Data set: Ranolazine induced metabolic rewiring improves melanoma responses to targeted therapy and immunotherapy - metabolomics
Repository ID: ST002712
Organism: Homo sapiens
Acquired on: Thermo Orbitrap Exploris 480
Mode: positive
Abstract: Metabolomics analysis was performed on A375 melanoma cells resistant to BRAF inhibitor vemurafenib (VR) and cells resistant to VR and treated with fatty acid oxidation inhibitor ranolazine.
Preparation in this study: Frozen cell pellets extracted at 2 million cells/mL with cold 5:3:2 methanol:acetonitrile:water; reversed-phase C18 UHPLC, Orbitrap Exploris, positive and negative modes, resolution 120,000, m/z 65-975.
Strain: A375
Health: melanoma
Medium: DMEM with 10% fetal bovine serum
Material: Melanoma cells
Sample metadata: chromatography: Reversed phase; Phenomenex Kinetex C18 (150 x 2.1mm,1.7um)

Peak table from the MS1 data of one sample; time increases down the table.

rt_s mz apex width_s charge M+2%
23 93.034 8.3e4 29 - -
23 171.102 4.6e4 4 - -
24 136.062 6.0e4 34 - -
24 91.028 1.5e5 26 - -
24 69.045 3.9e4 18 - -
25 185.117 4.2e4 8 - -
25 129.018 4.0e4 27 - -
26 129.091 5.6e4 33 - -
26 88.023 5.4e4 2 - -
26 85.065 4.2e4 29 - -
26 166.107 4.9e4 31 - -
26 403.219 4.8e4 15 - -
26 99.014 1.8e5 7 - -
26 157.086 5.7e4 13 - -
26 208.131 4.0e4 25 - -
27 270.243 5.5e4 14 - -
27 90.028 5.0e4 28 - -
27 171.101 5.1e4 2 - -
27 250.612 5.1e4 25 - -
28 310.113 5.4e4 29 - -
29 172.097 4.7e4 32 - -
29 90.008 1.8e5 2 - -
29 183.988 4.1e4 5 - -
29 126.055 4.1e4 33 - -
30 186.076 4.8e4 30 - -
30 173.081 4.5e4 24 - -
30 143.107 6.3e4 31 - -
30 157.086 5.6e4 2 - -
30 187.133 5.3e4 34 - -
30 113.547 4.2e4 7 - -
30 127.112 4.0e4 12 - -
30 90.008 1.5e5 1 - -
30 185.117 4.2e4 5 - -
31 104.542 2.9e5 30 - -
31 242.211 4.4e4 9 - -
31 199.997 4.9e4 27 - -
32 186.993 1.1e5 26 - -
32 610.184 4.2e4 25 - -
32 257.248 4.1e4 15 - -
32 171.102 5.9e4 3 - -
